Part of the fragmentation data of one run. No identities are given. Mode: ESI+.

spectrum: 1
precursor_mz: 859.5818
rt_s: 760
mz: [117.0899, 157.1070, 264.2713, 470.3400, 483.3754, 492.3071, 520.5220, 549.3531, 651.4208, 834.5390, 851.8702, 857.5553, 857.6569, 859.5867]
intensity: [8, 7, 6, 5, 6, 5, 7, 5, 6, 5, 5, 9, 5, 100]

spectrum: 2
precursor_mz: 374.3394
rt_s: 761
mz: [112.0774, 121.0650, 123.1162, 125.0854, 133.1015, 149.1301, 152.1046, 166.1288, 171.0265, 178.1233, 205.1900, 304.2639, 356.3312, 374.3398]
intensity: [11, 5, 5, 7, 6, 7, 10, 8, 5, 7, 6, 6, 4, 100]

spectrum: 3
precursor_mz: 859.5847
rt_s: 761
mz: [174.1246, 209.1401, 233.1847, 279.2268, 313.1313, 357.3181, 372.0714, 405.1409, 421.1961, 447.2959, 504.2819, 593.3625, 771.5266, 859.5825]
intensity: [6, 6, 8, 9, 6, 6, 6, 6, 7, 6, 7, 7, 7, 100]

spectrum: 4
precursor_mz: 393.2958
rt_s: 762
mz: [119.0870, 138.0898, 153.0022, 158.9975, 161.1302, 169.0438, 184.0688, 243.1042, 265.7907, 281.1676, 312.0371, 347.2112, 353.0498, 393.2937]
intensity: [11, 10, 10, 10, 10, 11, 14, 10, 10, 15, 13, 9, 11, 100]

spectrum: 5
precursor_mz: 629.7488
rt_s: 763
mz: [115.0784, 121.1044, 157.1198, 242.0596, 333.2375, 371.1699, 396.2334, 505.3366, 545.3507, 576.3873, 611.9521, 627.4617, 628.0780, 629.7492]
intensity: [14, 11, 14, 11, 13, 11, 11, 11, 11, 11, 11, 15, 15, 100]

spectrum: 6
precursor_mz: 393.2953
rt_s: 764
mz: [121.9535, 147.0739, 149.0218, 150.0255, 165.0391, 173.0912, 184.9826, 281.1710, 310.1347, 323.2882, 325.2162, 334.0979, 363.2452, 393.2940]
intensity: [9, 9, 70, 15, 10, 11, 14, 16, 9, 10, 9, 10, 10, 100]

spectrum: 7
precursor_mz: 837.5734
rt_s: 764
mz: [117.0974, 217.1171, 221.1366, 245.1660, 316.1781, 389.2368, 479.2994, 563.3727, 679.4476, 834.5381, 834.8548, 835.5443, 835.5843, 837.5692]
intensity: [7, 7, 7, 6, 7, 7, 7, 7, 8, 9, 6, 7, 7, 100]

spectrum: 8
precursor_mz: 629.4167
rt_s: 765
mz: [108.0845, 157.1020, 196.1104, 235.1644, 291.1984, 321.2407, 333.2351, 391.2389, 593.8477, 623.3784, 626.4675, 627.4589, 627.7782, 629.4102]
intensity: [15, 23, 15, 17, 16, 19, 23, 16, 16, 16, 22, 43, 16, 100]

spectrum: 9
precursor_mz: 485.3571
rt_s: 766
mz: [156.0774, 173.9408, 186.1102, 201.9614, 227.1041, 244.0546, 249.0451, 313.2688, 360.0959, 361.1768, 467.3833, 482.3582, 483.3767, 485.3588]
intensity: [4, 4, 4, 4, 5, 4, 4, 9, 5, 5, 7, 5, 45, 100]

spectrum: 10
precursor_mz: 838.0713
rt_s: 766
mz: [175.1348, 186.1183, 345.1997, 540.3035, 575.5162, 621.3990, 688.4617, 834.1934, 834.5554, 834.8849, 835.1860, 835.2341, 836.2762, 838.0741]
intensity: [7, 5, 5, 5, 7, 5, 6, 6, 8, 6, 5, 5, 6, 100]

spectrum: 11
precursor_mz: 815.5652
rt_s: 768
mz: [117.0907, 157.1194, 166.0875, 175.1343, 184.0746, 302.7070, 486.8047, 506.3195, 528.3169, 552.5290, 553.5383, 783.1058, 796.5376, 815.5576]
intensity: [7, 4, 4, 5, 5, 4, 4, 4, 4, 7, 11, 4, 4, 100]

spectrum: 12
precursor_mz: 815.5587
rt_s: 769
mz: [99.0828, 115.0790, 166.1181, 175.1310, 184.0750, 187.1354, 206.1375, 239.2531, 331.2432, 447.2907, 506.3277, 552.5242, 553.5304, 815.5555]
intensity: [4, 3, 2, 4, 6, 3, 2, 4, 3, 3, 3, 6, 7, 100]

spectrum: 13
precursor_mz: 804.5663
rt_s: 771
mz: [117.0908, 157.0997, 175.1338, 186.1232, 233.1724, 331.2106, 389.2495, 447.2899, 505.3313, 563.3690, 621.4146, 679.4620, 737.5013, 795.5410]
intensity: [81, 54, 77, 55, 66, 59, 91, 100, 63, 91, 87, 59, 41, 43]

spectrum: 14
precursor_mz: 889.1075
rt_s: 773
mz: [147.1028, 184.0714, 232.9021, 273.2069, 277.2200, 317.2034, 549.8846, 585.8478, 790.1620, 815.5542, 858.5744, 887.5229, 887.5645, 889.1077]
intensity: [6, 7, 7, 7, 6, 7, 7, 6, 7, 8, 7, 12, 6, 100]

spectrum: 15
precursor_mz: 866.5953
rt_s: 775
mz: [117.0915, 133.0857, 137.1115, 233.1816, 266.1086, 277.2162, 563.3845, 608.4168, 621.4043, 683.8528, 781.5196, 809.5685, 839.0629, 866.5917]
intensity: [8, 8, 11, 7, 6, 12, 7, 6, 6, 6, 7, 6, 9, 100]

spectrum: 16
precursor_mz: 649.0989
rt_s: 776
mz: [238.9483, 248.1632, 305.8557, 389.2498, 447.2968, 505.3311, 533.2715, 575.3694, 645.2604, 645.9531, 646.1484, 647.4132, 647.4859, 649.0983]
intensity: [5, 4, 4, 4, 8, 5, 6, 6, 5, 4, 9, 5, 6, 100]

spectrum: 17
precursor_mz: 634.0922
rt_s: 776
mz: [117.0900, 137.1037, 151.1026, 175.1319, 195.1095, 233.1761, 243.2747, 333.1829, 343.2167, 377.2330, 389.2488, 496.8101, 505.3253, 634.0832]
intensity: [12, 16, 9, 12, 9, 14, 9, 9, 9, 10, 14, 9, 14, 100]

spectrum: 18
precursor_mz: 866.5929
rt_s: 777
mz: [175.1355, 186.1272, 195.1468, 215.1426, 233.1790, 362.2328, 404.7362, 425.2574, 492.3268, 695.5225, 723.4843, 810.5261, 864.6219, 866.5928]
intensity: [4, 4, 4, 4, 4, 4, 4, 3, 4, 3, 4, 5, 4, 100]

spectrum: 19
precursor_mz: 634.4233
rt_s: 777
mz: [117.0876, 175.1317, 186.1183, 203.1793, 264.1999, 389.2573, 409.2618, 438.2934, 507.3095, 621.4012, 631.4765, 632.0720, 632.4294, 634.4200]
intensity: [18, 15, 18, 15, 16, 13, 14, 13, 18, 13, 19, 13, 16, 100]

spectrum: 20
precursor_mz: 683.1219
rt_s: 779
mz: [117.0930, 157.1242, 233.1756, 267.2949, 447.3013, 503.3078, 508.5079, 509.5126, 527.3366, 539.5174, 563.3660, 593.3591, 681.5314, 683.1232]
intensity: [11, 12, 8, 12, 9, 10, 58, 40, 8, 13, 12, 8, 10, 100]

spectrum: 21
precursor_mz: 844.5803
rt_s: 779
mz: [108.0850, 161.0492, 175.1315, 186.1210, 195.1498, 233.1761, 337.2954, 367.3147, 589.8188, 661.6038, 800.8830, 836.8681, 843.0522, 844.5786]
intensity: [7, 3, 5, 3, 6, 4, 3, 4, 4, 7, 3, 4, 4, 100]

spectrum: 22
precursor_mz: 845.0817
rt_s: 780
mz: [117.0913, 137.1077, 157.1043, 175.1326, 244.1602, 258.9981, 505.3217, 563.3804, 577.4958, 579.5782, 741.5735, 746.5135, 843.5624, 845.0792]
intensity: [4, 4, 5, 5, 3, 3, 4, 3, 2, 3, 2, 4, 4, 100]

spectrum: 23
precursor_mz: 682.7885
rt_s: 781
mz: [117.0903, 175.1310, 317.1836, 331.2110, 373.7441, 438.2877, 479.2756, 505.3330, 508.5046, 509.5069, 539.5190, 652.2864, 681.1283, 682.7849]
intensity: [12, 12, 10, 15, 12, 11, 10, 12, 63, 41, 10, 9, 10, 100]

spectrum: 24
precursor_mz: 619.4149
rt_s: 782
mz: [289.9438, 331.9510, 351.9561, 373.9666, 393.9698, 413.9758, 415.9724, 455.9873, 457.9822, 475.9908, 477.9879, 540.0056, 558.0099, 619.4126]
intensity: [7, 9, 9, 7, 20, 18, 16, 19, 11, 26, 31, 100, 33, 20]

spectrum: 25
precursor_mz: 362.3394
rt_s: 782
mz: [91.0624, 109.1001, 119.0805, 135.1147, 142.1391, 145.1061, 170.1556, 183.1491, 213.0116, 222.1781, 225.0364, 329.2661, 360.3246, 362.3405]
intensity: [10, 10, 10, 9, 11, 9, 10, 10, 9, 9, 9, 10, 14, 100]

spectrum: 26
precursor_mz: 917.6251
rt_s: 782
mz: [108.0840, 157.1238, 277.2132, 359.1222, 389.2326, 520.2223, 535.3373, 546.6691, 710.4677, 726.5408, 859.2392, 909.2055, 915.1466, 917.6246]
intensity: [8, 11, 7, 7, 10, 8, 15, 8, 7, 8, 12, 8, 10, 100]

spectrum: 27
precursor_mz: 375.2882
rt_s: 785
mz: [47.0654, 112.0758, 138.0969, 147.1127, 166.1171, 179.1341, 197.1261, 205.1102, 215.0294, 250.0701, 291.2628, 322.2154, 348.3649, 349.1900]
intensity: [60, 96, 57, 100, 94, 71, 59, 60, 58, 58, 57, 88, 60, 61]

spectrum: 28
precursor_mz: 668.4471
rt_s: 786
mz: [117.0922, 157.1193, 199.1430, 245.1483, 313.2714, 409.2734, 414.2939, 468.2996, 493.4847, 542.3550, 563.3688, 622.0236, 623.0270, 668.4420]
intensity: [11, 6, 6, 7, 7, 7, 8, 9, 7, 6, 6, 31, 9, 100]

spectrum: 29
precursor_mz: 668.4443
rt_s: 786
mz: [99.0768, 175.1341, 186.1263, 261.1293, 332.2196, 357.2239, 357.2821, 389.2369, 409.2585, 414.3006, 494.4940, 507.3344, 622.0323, 668.4434]
intensity: [8, 7, 7, 7, 8, 7, 7, 7, 7, 7, 12, 8, 17, 100]

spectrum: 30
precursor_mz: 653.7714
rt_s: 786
mz: [108.0820, 117.0915, 175.1377, 197.1122, 313.1899, 347.2164, 357.2736, 446.7783, 447.2861, 449.2665, 467.3060, 507.3211, 563.3749, 653.7698]
intensity: [8, 6, 10, 8, 7, 9, 9, 6, 10, 7, 10, 7, 6, 100]

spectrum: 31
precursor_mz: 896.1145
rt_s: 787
mz: [155.0967, 166.0863, 286.1767, 375.2297, 389.2497, 513.3184, 524.5071, 549.3449, 782.5107, 892.9205, 893.2393, 893.2792, 893.6885, 896.1114]
intensity: [6, 6, 6, 6, 7, 6, 6, 6, 8, 9, 8, 8, 7, 100]

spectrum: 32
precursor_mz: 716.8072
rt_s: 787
mz: [144.0771, 175.1288, 195.0035, 299.2543, 307.1869, 341.2872, 416.3153, 417.3173, 536.4857, 575.5121, 576.4993, 577.4961, 639.3922, 716.8058]
intensity: [12, 11, 12, 11, 16, 15, 20, 15, 11, 19, 23, 10, 14, 100]

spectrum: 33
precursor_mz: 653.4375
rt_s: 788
mz: [108.0872, 121.0978, 151.1468, 255.1543, 261.1894, 357.2756, 405.2311, 429.2727, 438.2838, 447.2929, 461.3109, 650.4261, 651.4521, 653.4376]
intensity: [5, 5, 5, 4, 5, 8, 4, 7, 4, 9, 5, 4, 6, 100]

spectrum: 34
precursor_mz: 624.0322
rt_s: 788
mz: [477.9883, 540.0043, 558.0149, 622.0287]
intensity: [5, 14, 4, 100]

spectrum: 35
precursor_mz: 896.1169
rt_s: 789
mz: [157.0985, 206.1376, 331.2229, 447.2941, 505.3283, 691.1695, 717.4714, 737.4949, 769.3998, 892.5787, 892.8969, 893.2418, 893.5154, 896.1146]
intensity: [4, 4, 4, 5, 5, 5, 5, 8, 4, 7, 5, 5, 5, 100]

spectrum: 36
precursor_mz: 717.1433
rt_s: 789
mz: [171.0994, 277.2072, 416.3142, 417.3129, 447.2783, 467.2932, 468.3004, 540.3777, 575.5074, 635.3918, 697.4317, 712.3141, 713.4747, 717.1448]
intensity: [10, 8, 14, 14, 9, 10, 9, 8, 10, 8, 7, 8, 7, 100]

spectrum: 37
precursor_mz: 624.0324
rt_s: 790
mz: [477.9876, 540.0051, 558.0145, 622.0283]
intensity: [6, 14, 4, 100]

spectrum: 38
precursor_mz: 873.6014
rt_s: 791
mz: [115.0753, 117.0927, 175.1339, 197.1232, 233.1780, 273.1773, 313.2023, 331.2064, 505.3292, 563.3752, 680.4565, 786.0722, 871.5856, 873.6011]
intensity: [4, 6, 4, 3, 4, 3, 4, 3, 4, 4, 4, 3, 4, 100]

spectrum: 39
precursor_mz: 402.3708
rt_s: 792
mz: [107.0811, 121.0996, 128.1083, 135.1181, 161.1362, 163.1459, 175.1530, 191.0046, 205.1985, 229.9213, 231.2104, 243.2025, 369.3502, 402.3679]
intensity: [23, 18, 15, 18, 24, 21, 34, 14, 15, 19, 14, 17, 38, 100]

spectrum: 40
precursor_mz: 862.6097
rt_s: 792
mz: [117.0913, 157.1192, 175.1312, 177.1108, 186.1206, 233.1732, 389.2466, 447.2943, 505.3341, 621.4091, 679.4631, 680.4689, 737.4984, 795.5408]
intensity: [72, 47, 100, 61, 62, 55, 60, 85, 77, 49, 88, 43, 49, 69]

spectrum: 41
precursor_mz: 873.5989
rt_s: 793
mz: [117.0902, 157.0980, 175.1330, 234.1795, 313.1961, 447.2914, 448.2961, 505.3282, 563.3731, 680.4584, 737.5068, 797.5563, 871.0699, 873.5965]
intensity: [4, 3, 3, 2, 2, 2, 2, 3, 3, 3, 2, 3, 3, 100]

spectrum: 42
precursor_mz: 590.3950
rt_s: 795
mz: [137.1069, 185.0989, 292.2655, 329.1914, 331.2047, 344.1719, 389.2501, 395.7303, 400.2843, 438.7857, 563.3762, 581.3257, 587.4540, 590.3947]
intensity: [4, 5, 4, 5, 5, 4, 6, 4, 4, 5, 5, 5, 5, 100]

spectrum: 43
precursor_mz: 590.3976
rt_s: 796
mz: [117.0876, 139.0713, 161.0518, 186.1292, 187.0943, 195.8009, 232.1191, 332.2159, 423.1833, 447.2915, 453.2926, 559.0272, 588.4360, 590.3955]
intensity: [11, 7, 7, 10, 7, 7, 10, 9, 7, 8, 8, 8, 8, 100]

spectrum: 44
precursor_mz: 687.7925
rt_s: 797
mz: [117.0882, 133.0872, 137.1045, 178.1179, 195.0009, 289.2012, 337.2552, 424.2894, 439.7795, 447.2893, 449.2563, 505.3176, 680.4623, 687.7936]
intensity: [10, 12, 7, 9, 9, 9, 8, 8, 11, 9, 7, 10, 7, 100]

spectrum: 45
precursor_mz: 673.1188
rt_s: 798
mz: [175.1384, 299.2550, 309.2513, 339.2651, 355.2583, 356.2628, 357.2750, 358.2812, 371.2464, 389.2494, 433.2718, 447.2938, 505.3304, 673.1164]
intensity: [10, 13, 8, 7, 8, 7, 24, 9, 5, 7, 5, 7, 7, 100]

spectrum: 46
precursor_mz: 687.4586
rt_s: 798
mz: [97.0626, 117.0887, 131.0876, 157.1184, 175.1344, 215.1782, 339.2795, 365.2276, 563.3506, 679.4583, 681.4338, 684.5974, 685.4481, 687.4590]
intensity: [6, 7, 7, 9, 12, 8, 7, 6, 6, 9, 6, 6, 7, 100]

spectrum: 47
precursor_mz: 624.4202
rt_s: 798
mz: [393.9683, 477.9873, 540.0032, 558.0136, 622.0274, 624.4229]
intensity: [5, 7, 16, 5, 100, 4]

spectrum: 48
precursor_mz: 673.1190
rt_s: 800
mz: [157.1224, 195.1176, 221.1560, 283.2611, 299.2582, 309.2562, 310.2571, 339.2669, 355.2635, 357.2751, 380.2426, 389.2419, 670.4698, 673.1169]
intensity: [5, 5, 5, 5, 7, 9, 5, 9, 12, 22, 7, 6, 5, 100]

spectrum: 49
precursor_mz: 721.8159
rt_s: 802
mz: [108.0891, 133.0874, 215.1489, 221.1334, 264.2682, 299.2556, 319.1698, 421.2556, 439.2789, 447.2899, 465.2915, 554.8706, 719.4738, 721.8151]
intensity: [10, 8, 8, 8, 14, 8, 9, 7, 9, 7, 8, 8, 11, 100]

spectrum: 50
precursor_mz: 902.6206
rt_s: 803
mz: [115.0779, 175.1328, 186.1193, 233.1706, 389.2485, 447.2929, 621.4190, 679.4504, 680.4547, 737.5261, 795.5549, 796.5342, 899.6010, 902.6192]
intensity: [3, 6, 5, 5, 2, 4, 3, 3, 4, 3, 3, 2, 3, 100]

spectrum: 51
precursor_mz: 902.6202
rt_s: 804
mz: [157.1221, 217.7871, 233.1771, 427.2625, 447.2931, 505.3298, 563.3790, 621.4139, 679.4572, 680.4581, 737.4891, 795.5430, 850.7544, 902.6215]
intensity: [3, 2, 3, 2, 5, 3, 3, 3, 3, 3, 3, 2, 2, 100]

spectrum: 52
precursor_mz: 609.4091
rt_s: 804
mz: [117.0914, 175.1319, 264.2734, 305.0732, 351.2225, 438.2831, 467.3273, 491.3147, 505.3326, 518.3582, 564.3764, 576.5637, 607.4119, 609.4106]
intensity: [3, 3, 3, 4, 3, 4, 3, 3, 4, 3, 3, 3, 4, 100]

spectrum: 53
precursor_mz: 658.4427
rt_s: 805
mz: [108.0892, 117.0908, 137.1306, 234.2342, 251.2350, 280.2607, 307.1833, 308.2561, 357.2805, 395.2844, 413.2987, 656.4172, 656.9391, 658.4413]
intensity: [7, 8, 8, 9, 8, 8, 7, 7, 8, 7, 10, 7, 7, 100]

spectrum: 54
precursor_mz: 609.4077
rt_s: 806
mz: [137.1069, 175.1409, 255.1593, 279.2445, 345.1958, 355.2666, 389.2546, 447.2823, 448.2009, 539.2812, 563.3784, 607.3862, 607.5096, 609.4073]
intensity: [12, 17, 16, 13, 13, 16, 13, 17, 12, 13, 17, 12, 14, 100]

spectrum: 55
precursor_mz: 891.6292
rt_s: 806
mz: [157.1200, 175.1314, 186.1227, 215.1440, 389.2467, 447.2896, 505.3282, 506.3377, 563.3726, 621.4141, 679.4528, 737.5015, 738.4926, 795.5283]
intensity: [41, 100, 49, 69, 51, 84, 41, 43, 72, 62, 75, 71, 50, 57]

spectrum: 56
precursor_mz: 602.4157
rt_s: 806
mz: [108.0840, 175.1279, 186.1211, 255.1533, 321.2372, 351.2236, 380.2315, 438.2826, 447.2938, 448.3000, 481.2352, 496.3271, 505.3252, 525.3425]
intensity: [52, 54, 42, 40, 100, 33, 50, 38, 60, 36, 34, 33, 59, 34]

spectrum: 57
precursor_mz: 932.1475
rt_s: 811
mz: [101.0616, 115.0751, 117.0936, 157.0983, 157.1208, 175.1337, 195.1414, 233.1732, 331.7334, 621.4227, 847.0719, 853.5671, 856.6038, 932.1442]
intensity: [5, 7, 7, 5, 10, 5, 5, 6, 5, 7, 5, 7, 7, 100]

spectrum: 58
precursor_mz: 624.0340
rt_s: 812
mz: [477.9865, 540.0040, 622.0284]
intensity: [4, 10, 100]

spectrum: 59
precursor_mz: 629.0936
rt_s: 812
mz: [108.0856, 115.0749, 117.0926, 137.1073, 166.1239, 255.1575, 331.2051, 371.2416, 433.2711, 448.2817, 563.3674, 621.4146, 627.4288, 629.0914]
intensity: [11, 7, 11, 12, 7, 6, 10, 6, 8, 7, 7, 7, 12, 100]

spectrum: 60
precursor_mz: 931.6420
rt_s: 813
mz: [108.0840, 175.1340, 233.1721, 251.1883, 273.1870, 331.1983, 389.2506, 447.2956, 505.3224, 563.3680, 679.4611, 736.8440, 912.6038, 931.6403]
intensity: [3, 7, 4, 4, 4, 5, 5, 4, 4, 3, 6, 3, 3, 100]

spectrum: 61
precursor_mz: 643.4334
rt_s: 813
mz: [117.0903, 144.0746, 204.0880, 253.1668, 380.7509, 389.2468, 447.2976, 505.3396, 554.3594, 608.3981, 640.5110, 640.5224, 641.4066, 643.4301]
intensity: [15, 10, 13, 9, 10, 9, 10, 13, 9, 11, 18, 12, 9, 100]

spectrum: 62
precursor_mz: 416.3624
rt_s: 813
mz: [123.0800, 150.0662, 151.0755, 152.0798, 164.0846, 177.0909, 191.1058, 416.3615]
intensity: [7, 17, 100, 16, 5, 8, 20, 24]

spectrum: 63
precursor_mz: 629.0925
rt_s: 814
mz: [108.0902, 117.0897, 233.1734, 255.1574, 313.1960, 317.1915, 331.2032, 409.2595, 409.7575, 447.2942, 467.3208, 505.3374, 621.4183, 629.0931]
intensity: [5, 7, 5, 6, 5, 7, 7, 6, 7, 6, 8, 7, 6, 100]

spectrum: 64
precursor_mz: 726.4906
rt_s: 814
mz: [117.0948, 157.1216, 175.1314, 194.9997, 233.2057, 255.1564, 429.2851, 504.3189, 563.3700, 609.3872, 667.4265, 720.4839, 723.5869, 726.4836]
intensity: [17, 8, 8, 9, 10, 10, 10, 9, 8, 10, 8, 9, 8, 100]

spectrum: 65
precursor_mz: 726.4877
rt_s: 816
mz: [117.0909, 175.1352, 233.1749, 279.8354, 405.2596, 410.2625, 425.2572, 618.9673, 623.4167, 646.4046, 665.4214, 679.4639, 680.4343, 726.4812]
intensity: [7, 9, 10, 6, 7, 6, 7, 6, 6, 7, 6, 7, 6, 100]

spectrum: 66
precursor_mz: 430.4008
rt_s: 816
mz: [111.1154, 123.1132, 147.1143, 149.0942, 149.1338, 151.1479, 159.1179, 165.0907, 191.1071, 219.1362, 229.1949, 262.2269, 397.3771, 430.3988]
intensity: [21, 23, 30, 24, 31, 17, 21, 29, 19, 19, 21, 17, 28, 100]

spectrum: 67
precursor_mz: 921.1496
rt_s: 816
mz: [157.1042, 157.1193, 175.1307, 186.1227, 233.1691, 313.1982, 389.2450, 447.2899, 563.3798, 621.4101, 679.4621, 737.4968, 738.4912, 795.5391]
intensity: [55, 46, 59, 48, 40, 37, 59, 78, 80, 100, 45, 75, 45, 38]

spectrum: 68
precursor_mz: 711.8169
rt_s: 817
mz: [108.0879, 115.0735, 117.0882, 133.0828, 177.1152, 313.2044, 355.2652, 361.2069, 389.2540, 438.7864, 447.2919, 475.3067, 603.3820, 711.8093]
intensity: [10, 9, 8, 7, 7, 8, 7, 6, 8, 9, 7, 6, 7, 100]

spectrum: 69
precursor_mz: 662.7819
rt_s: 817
mz: [120.0438, 138.0555, 157.1042, 189.1631, 191.1772, 203.1784, 213.1607, 295.2349, 361.2202, 405.3462, 406.3513, 527.3882, 542.3998, 662.7759]
intensity: [14, 20, 18, 14, 11, 15, 12, 17, 14, 23, 18, 24, 12, 100]

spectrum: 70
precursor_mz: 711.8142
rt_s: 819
mz: [175.1330, 176.1339, 177.1073, 400.2720, 414.2952, 446.2764, 463.2831, 488.3207, 489.3126, 496.3532, 499.3106, 505.3362, 562.3634, 711.8101]
intensity: [16, 7, 9, 7, 7, 10, 9, 7, 7, 8, 7, 7, 7, 100]

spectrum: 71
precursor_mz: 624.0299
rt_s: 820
mz: [477.9870, 540.0046, 558.0139, 622.0286]
intensity: [4, 11, 4, 100]

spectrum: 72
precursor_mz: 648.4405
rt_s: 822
mz: [108.0853, 115.0742, 157.1204, 177.1231, 195.1441, 375.2331, 445.2700, 447.2931, 563.3748, 564.3763, 565.3705, 607.4058, 646.4854, 648.4366]
intensity: [4, 9, 6, 6, 5, 4, 5, 7, 7, 4, 4, 6, 4, 100]

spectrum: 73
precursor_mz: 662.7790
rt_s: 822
mz: [136.1229, 149.1326, 161.1342, 163.1501, 164.1477, 186.1208, 195.1379, 247.2394, 265.2543, 342.2834, 359.2907, 360.2997, 361.2940, 662.7802]
intensity: [7, 7, 7, 10, 11, 7, 7, 11, 7, 9, 11, 10, 7, 100]

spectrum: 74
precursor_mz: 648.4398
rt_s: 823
mz: [108.0854, 117.0908, 166.1271, 175.1333, 342.2107, 380.2418, 387.2280, 389.2501, 409.2637, 438.2859, 447.2915, 505.3409, 564.3849, 648.4365]
intensity: [4, 6, 4, 5, 4, 4, 3, 4, 4, 5, 4, 3, 3, 100]

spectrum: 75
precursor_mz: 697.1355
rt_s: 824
mz: [157.1219, 205.1568, 291.2284, 323.2721, 338.3193, 416.3061, 447.2988, 453.2990, 460.2935, 505.3318, 577.3567, 692.4658, 693.8218, 697.1365]
intensity: [4, 4, 4, 5, 4, 5, 5, 5, 7, 4, 6, 5, 5, 100]

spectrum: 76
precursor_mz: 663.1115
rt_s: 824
mz: [108.0870, 115.0759, 166.0938, 195.1374, 233.1725, 255.1560, 265.2576, 273.1883, 283.2621, 360.3309, 659.9404, 660.9278, 661.4598, 663.1130]
intensity: [11, 8, 10, 8, 8, 10, 9, 7, 8, 10, 10, 9, 11, 100]

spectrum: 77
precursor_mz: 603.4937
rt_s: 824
mz: [123.1209, 172.0979, 209.1168, 319.2153, 321.2374, 322.2376, 322.2600, 323.2550, 352.2390, 371.2306, 601.3965, 601.4852, 601.6561, 603.4893]
intensity: [25, 23, 18, 20, 85, 38, 22, 27, 20, 19, 19, 18, 18, 100]

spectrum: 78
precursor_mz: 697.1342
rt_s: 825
mz: [157.1186, 175.1328, 235.8023, 259.1677, 263.1849, 323.2682, 350.2167, 409.2567, 416.3148, 429.2762, 500.4674, 605.4092, 691.4617, 697.1332]
intensity: [5, 6, 5, 7, 5, 10, 5, 5, 6, 6, 5, 5, 5, 100]

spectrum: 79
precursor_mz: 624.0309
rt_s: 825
mz: [477.9888, 540.0057, 558.0153, 622.0282]
intensity: [5, 13, 4, 100]

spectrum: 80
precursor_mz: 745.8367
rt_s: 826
mz: [175.1325, 233.1774, 389.2506, 412.2698, 419.2577, 436.2731, 439.7742, 446.2788, 505.8467, 623.3950, 649.4189, 742.4794, 744.2057, 745.8334]
intensity: [13, 9, 8, 8, 8, 7, 8, 8, 8, 8, 14, 10, 10, 100]

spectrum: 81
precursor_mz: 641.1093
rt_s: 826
mz: [215.1494, 313.1954, 351.2249, 357.2805, 371.2377, 380.2406, 389.2461, 409.2647, 438.2760, 447.2894, 467.3058, 467.8066, 496.3203, 503.3187]
intensity: [51, 35, 40, 43, 39, 36, 47, 80, 48, 62, 100, 65, 42, 39]

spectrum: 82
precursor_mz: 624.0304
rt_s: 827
mz: [477.9870, 540.0048, 622.0284]
intensity: [5, 12, 100]

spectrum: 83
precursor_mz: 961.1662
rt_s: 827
mz: [157.1256, 189.1552, 214.0643, 257.2395, 447.3092, 505.3310, 621.4370, 735.4889, 795.5605, 837.8355, 876.9058, 883.0457, 959.6627, 961.1657]
intensity: [7, 5, 5, 6, 5, 5, 5, 5, 5, 5, 5, 5, 6, 100]

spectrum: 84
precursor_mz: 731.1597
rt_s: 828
mz: [117.0912, 175.1306, 313.2711, 371.2395, 409.2794, 417.2677, 447.2789, 496.8236, 505.3242, 664.4348, 679.4775, 711.4473, 729.5532, 731.1601]
intensity: [6, 5, 5, 4, 6, 6, 8, 7, 7, 6, 7, 5, 5, 100]

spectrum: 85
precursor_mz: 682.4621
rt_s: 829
mz: [145.0606, 175.1325, 233.1765, 431.2809, 433.2535, 441.2761, 460.2960, 467.3020, 621.4276, 647.4094, 678.1264, 679.4581, 679.5369, 682.4610]
intensity: [4, 5, 8, 4, 5, 5, 8, 5, 7, 6, 4, 6, 5, 100]

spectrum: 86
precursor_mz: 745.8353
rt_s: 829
mz: [175.1316, 195.1526, 313.2037, 468.7913, 501.0913, 563.8609, 613.8978, 627.8973, 631.4431, 699.4832, 742.6960, 743.0920, 743.5239, 745.8342]
intensity: [10, 10, 9, 10, 9, 9, 12, 8, 8, 8, 9, 9, 9, 100]

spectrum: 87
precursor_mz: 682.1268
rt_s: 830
mz: [117.0932, 175.1306, 313.1989, 447.2969, 467.8120, 480.9780, 489.8180, 554.3552, 558.3500, 650.1941, 679.4572, 679.5448, 680.5043, 682.1280]
intensity: [4, 8, 5, 4, 4, 4, 3, 5, 3, 4, 4, 3, 4, 100]

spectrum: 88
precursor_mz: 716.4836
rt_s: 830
mz: [117.0924, 157.1256, 175.1313, 187.1488, 233.1741, 289.1979, 371.2378, 395.2395, 489.3419, 505.3292, 579.3615, 679.4560, 705.2574, 716.4847]
intensity: [8, 8, 12, 8, 8, 8, 8, 9, 7, 10, 8, 9, 7, 100]

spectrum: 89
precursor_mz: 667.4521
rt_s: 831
mz: [99.0827, 117.0881, 175.1307, 233.1752, 447.2830, 495.4670, 496.3217, 562.3506, 621.4135, 622.0181, 648.1149, 664.7568, 665.5295, 667.4496]
intensity: [9, 9, 13, 7, 8, 7, 9, 7, 11, 10, 10, 8, 8, 100]

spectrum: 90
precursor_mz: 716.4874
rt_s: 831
mz: [108.0860, 157.0978, 313.1855, 389.2430, 405.2455, 447.2982, 466.2996, 505.3219, 621.4043, 640.9352, 656.4304, 679.4697, 713.7762, 716.4811]
intensity: [10, 8, 6, 6, 8, 6, 8, 9, 6, 6, 6, 7, 6, 100]

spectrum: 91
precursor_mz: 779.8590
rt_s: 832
mz: [108.0882, 166.1298, 233.1721, 375.1922, 439.2822, 465.2773, 466.2837, 497.3110, 497.3495, 497.8710, 679.4395, 758.5131, 776.7597, 779.8546]
intensity: [11, 11, 9, 7, 9, 8, 9, 8, 8, 8, 8, 8, 10, 100]

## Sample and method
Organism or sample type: Homo sapiens
Mass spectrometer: maXis
Method: aqueous extract, maXis
Material: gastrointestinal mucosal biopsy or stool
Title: Human dataset
Accession: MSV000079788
